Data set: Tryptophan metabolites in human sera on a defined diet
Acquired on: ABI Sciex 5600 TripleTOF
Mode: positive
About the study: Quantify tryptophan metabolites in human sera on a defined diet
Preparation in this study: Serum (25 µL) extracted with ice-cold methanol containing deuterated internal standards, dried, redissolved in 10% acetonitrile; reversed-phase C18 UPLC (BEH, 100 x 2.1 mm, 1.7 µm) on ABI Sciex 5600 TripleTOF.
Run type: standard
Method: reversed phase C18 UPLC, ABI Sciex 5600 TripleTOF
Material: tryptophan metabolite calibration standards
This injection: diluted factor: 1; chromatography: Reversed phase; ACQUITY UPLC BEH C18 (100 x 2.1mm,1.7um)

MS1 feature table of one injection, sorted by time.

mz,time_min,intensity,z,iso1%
124.976,14.84,1.0e3,1,15
335.167,14.84,1.0e3,-,-
149.039,14.84,1.0e3,-,-
186.078,14.84,7.6e2,-,-
305.195,14.84,7.0e2,-,-
279.192,14.84,6.0e2,-,-
228.222,14.84,5.7e2,-,-
150.143,14.84,5.2e2,1,18
100.965,14.84,4.8e2,-,-
69.998,14.84,4.7e2,-,-
136.126,14.84,4.5e2,-,-
436.399,14.84,4.2e2,-,-
313.183,14.84,4.1e2,-,-
311.218,14.84,3.2e2,-,-
97.961,14.84,2.9e2,-,-
199.116,14.84,2.6e2,-,-
188.076,14.91,2.5e2,-,-
283.259,14.95,1.3e3,-,-
441.355,14.95,7.1e2,1,44
327.292,14.95,3.8e2,-,-
367.345,14.95,2.8e2,-,-
163.129,14.99,7.4e2,-,-
413.320,15.22,6.9e3,-,-
283.299,15.22,1.4e3,1,19
265.285,15.22,9.9e2,-,-
311.219,15.22,4.9e2,-,-
323.297,15.22,3.0e2,-,-
375.299,15.22,2.8e2,-,-
331.266,15.22,2.8e2,-,-
415.327,15.26,4.3e2,-,-
261.164,15.30,5.2e2,-,-
281.282,15.30,5.1e2,-,-
321.281,15.30,4.9e2,-,-
315.214,15.37,4.4e3,1,31
117.081,15.37,1.1e3,-,-
90.515,15.37,3.8e2,-,-
55.012,15.37,3.3e2,-,-
313.186,15.37,3.2e2,-,-
310.350,15.37,3.1e2,-,-
261.178,15.37,2.7e2,-,-
91.062,15.37,2.6e2,-,-
309.242,15.45,4.4e3,1,26
111.127,15.45,7.5e2,-,-
199.192,15.45,6.6e2,-,-
429.374,15.60,1.4e3,1,24
473.406,15.60,1.0e3,-,-
385.342,15.60,9.8e2,-,-
69.999,15.60,4.9e2,-,-
341.310,15.60,4.4e2,-,-
468.451,15.64,2.8e2,-,-
56.053,15.68,2.6e3,-,-
67.034,15.68,1.2e3,-,-
84.004,15.68,3.1e2,-,-
61.044,15.68,2.9e2,-,-
297.277,15.87,6.6e2,-,-
341.311,15.87,5.7e2,-,-
385.345,15.87,4.8e2,-,-
393.348,15.95,3.6e2,-,-
285.314,15.99,2.5e2,-,-
341.348,16.06,6.9e2,-,-
359.361,16.10,5.3e2,1,31
469.144,16.10,2.5e2,-,-
255.228,16.22,1.3e3,-,-
255.729,16.22,8.5e2,-,-
354.299,16.22,3.1e2,-,-
393.344,16.37,2.9e2,-,-
442.361,16.37,2.7e2,-,-
188.075,16.37,2.6e2,-,-
409.320,16.45,2.8e2,-,-
84.004,16.48,2.9e2,-,-
338.385,16.64,5.6e3,1,26
443.393,16.64,2.5e3,1,28
399.360,16.64,1.7e3,-,-
355.328,16.64,1.1e3,-,-
261.172,16.64,7.2e2,-,-
311.296,16.64,5.4e2,-,-
419.370,16.64,3.9e2,1,26
438.438,16.64,3.3e2,-,-
283.210,16.64,3.2e2,-,-
482.469,16.68,5.7e2,-,-
136.075,16.68,2.6e2,-,-
90.515,16.68,2.5e2,-,-
487.426,16.71,1.7e3,1,29
427.301,16.71,7.3e2,-,-
52.021,16.71,7.1e2,-,-
55.045,16.71,6.1e2,-,-
69.999,16.71,4.4e2,-,-
84.004,16.71,2.9e2,-,-
256.295,16.87,1.0e3,-,-
305.195,16.87,1.0e3,-,-
250.207,16.87,9.4e2,-,-
195.123,16.87,7.6e2,-,-
311.186,16.87,2.8e2,-,-
313.184,16.87,2.7e2,-,-
394.353,16.91,4.4e2,-,-
349.228,16.91,4.1e2,-,-
300.183,16.91,2.7e2,-,-
371.150,16.91,2.5e2,-,-
335.167,16.98,1.0e3,1,25
441.356,16.98,8.1e2,1,32
357.195,16.98,3.7e2,-,-
489.427,16.98,3.5e2,-,-
97.962,16.98,3.0e2,-,-
121.040,16.98,2.7e2,-,-
436.400,17.02,2.8e3,1,36
429.297,17.02,1.6e3,-,-
371.363,17.02,5.5e2,-,-
261.180,17.06,3.8e3,1,19
113.143,17.06,1.8e3,-,-
167.052,17.06,1.3e3,1,11
332.158,17.06,7.6e2,1,27
236.196,17.06,3.4e2,-,-
205.109,17.06,3.2e2,-,-
413.320,17.10,6.9e4,1,32
391.335,17.10,3.3e4,1,30
279.193,17.10,5.1e3,1,18
416.330,17.10,4.5e2,-,-
317.147,17.10,3.8e2,1,29
358.180,17.14,4.3e2,-,-
149.039,17.17,6.1e3,1,11
351.295,17.17,1.2e3,-,-
317.145,17.17,5.6e2,1,19
283.298,17.17,4.7e2,1,29
412.015,17.17,4.6e2,-,-
357.192,17.17,2.8e2,-,-
143.973,17.21,3.8e2,-,-
415.327,17.25,3.5e3,-,-
430.300,17.25,4.6e2,-,-
69.999,17.25,4.5e2,-,-
419.369,17.25,4.4e2,-,-
123.110,17.25,3.7e2,-,-
334.154,17.25,3.2e2,-,-
241.281,17.25,2.8e2,-,-
219.200,17.29,4.0e2,-,-
270.311,17.56,7.8e2,-,-
122.108,17.63,2.4e3,-,-
80.056,17.63,9.1e2,-,-
69.999,17.63,4.6e2,-,-
55.012,17.63,3.3e2,-,-
84.004,17.63,3.2e2,-,-
419.370,17.63,2.8e2,-,-
90.515,17.63,2.5e2,-,-
414.323,17.67,3.2e3,-,-
441.357,17.67,1.3e3,-,-
429.296,17.67,1.1e3,-,-
108.091,17.67,9.9e2,-,-
124.099,17.67,9.7e2,-,-
217.130,17.67,9.1e2,-,-
98.970,17.67,8.4e2,-,-
124.976,17.67,8.1e2,-,-
279.193,17.67,7.5e2,-,-
393.348,17.67,5.4e2,-,-
126.973,17.67,5.3e2,-,-
239.118,17.67,5.2e2,-,-
114.102,17.67,4.9e2,-,-
332.157,17.67,4.6e2,-,-
130.063,17.67,4.5e2,-,-
369.234,17.67,4.2e2,-,-
443.392,17.67,4.0e2,-,-
271.314,17.67,4.0e2,-,-
399.361,17.67,3.8e2,-,-
158.980,17.67,3.5e2,-,-
338.385,17.67,3.4e2,-,-
205.110,17.67,3.4e2,-,-
171.118,17.67,3.3e2,-,-
469.392,17.67,3.2e2,-,-
113.045,17.67,3.0e2,-,-
125.104,17.67,2.9e2,-,-
99.978,17.67,2.9e2,-,-
371.147,17.67,2.8e2,-,-
325.205,17.67,2.8e2,-,-
207.201,17.67,2.7e2,-,-
60.048,17.71,3.0e3,-,-
313.313,17.71,6.2e2,1,19
250.207,17.83,8.6e2,-,-
173.097,17.83,7.2e2,-,-
136.126,17.83,4.0e2,-,-
115.975,17.83,4.0e2,-,-
489.430,17.83,3.3e2,-,-
226.207,17.83,3.0e2,-,-
199.118,17.83,2.9e2,-,-
461.390,17.83,2.7e2,-,-
251.155,17.83,2.6e2,-,-
235.197,17.83,2.5e2,-,-
149.039,18.13,9.6e2,-,-
98.970,18.13,9.3e2,-,-
186.079,18.13,8.0e2,-,-
335.168,18.13,7.8e2,-,-
173.097,18.13,7.4e2,-,-
441.356,18.13,5.9e2,1,35
150.143,18.13,5.8e2,-,-
239.117,18.13,5.4e2,-,-
457.412,18.13,4.9e2,1,20
167.088,18.13,4.8e2,-,-
126.973,18.13,4.6e2,-,-
100.966,18.13,3.9e2,-,-
158.979,18.13,3.5e2,-,-
205.109,18.13,3.4e2,-,-
349.226,18.13,3.4e2,-,-
90.515,18.13,3.2e2,-,-
419.369,18.13,3.2e2,-,-
97.962,18.13,3.2e2,-,-
315.216,18.13,2.8e2,-,-
295.188,18.13,2.6e2,-,-
393.261,18.13,2.5e2,-,-
413.320,18.17,7.7e3,1,29
391.335,18.17,3.2e3,1,26
122.108,18.17,3.1e3,1,11
108.090,18.17,1.1e3,1,11
279.194,18.17,7.1e2,-,-
427.302,18.17,6.1e2,-,-
114.102,18.17,5.3e2,-,-
136.126,18.17,4.6e2,-,-
69.999,18.17,3.9e2,-,-
99.978,18.17,3.0e2,-,-
313.184,18.17,2.9e2,1,26
385.360,18.17,2.7e2,-,-
279.127,18.36,2.9e2,-,-
84.003,18.48,2.9e2,-,-
96.969,18.48,2.9e2,-,-
61.044,18.48,2.7e2,-,-
391.335,18.52,1.7e3,-,-
279.193,18.52,5.3e2,-,-
429.300,18.52,4.0e2,-,-
393.347,18.52,3.0e2,-,-
338.385,18.52,2.7e2,1,23
383.342,18.67,2.7e2,-,-
429.297,18.94,3.5e2,1,38
239.117,18.94,3.5e2,-,-
313.184,18.94,2.5e2,-,-
414.325,18.98,1.4e3,-,-
335.168,18.98,7.9e2,1,29
441.355,18.98,6.4e2,1,42
419.369,18.98,3.0e2,-,-
125.998,19.13,4.8e2,-,-
144.011,19.13,4.6e2,-,-
261.165,19.13,3.3e2,-,-
61.011,19.17,4.6e2,-,-
84.966,19.24,1.7e3,-,-
126.974,19.24,7.2e2,-,-
69.999,19.24,4.8e2,-,-
97.962,19.24,3.2e2,-,-
110.020,19.24,2.8e2,-,-
161.030,19.28,6.6e2,-,-
235.197,19.28,3.6e2,-,-
185.135,19.28,3.5e2,-,-
214.943,19.28,3.2e2,-,-
271.298,19.28,3.1e2,-,-
167.051,19.28,3.1e2,-,-
82.021,19.28,3.0e2,-,-
225.937,19.28,2.7e2,-,-
108.971,19.36,3.0e2,-,-
104.018,19.63,6.9e2,-,-
116.987,19.67,5.1e2,-,-
132.016,19.67,4.2e2,-,-
130.021,19.67,4.0e2,-,-
218.894,19.67,3.3e2,-,-
111.974,19.67,3.0e2,-,-
155.019,19.67,2.6e2,-,-
270.313,19.90,3.2e2,-,-
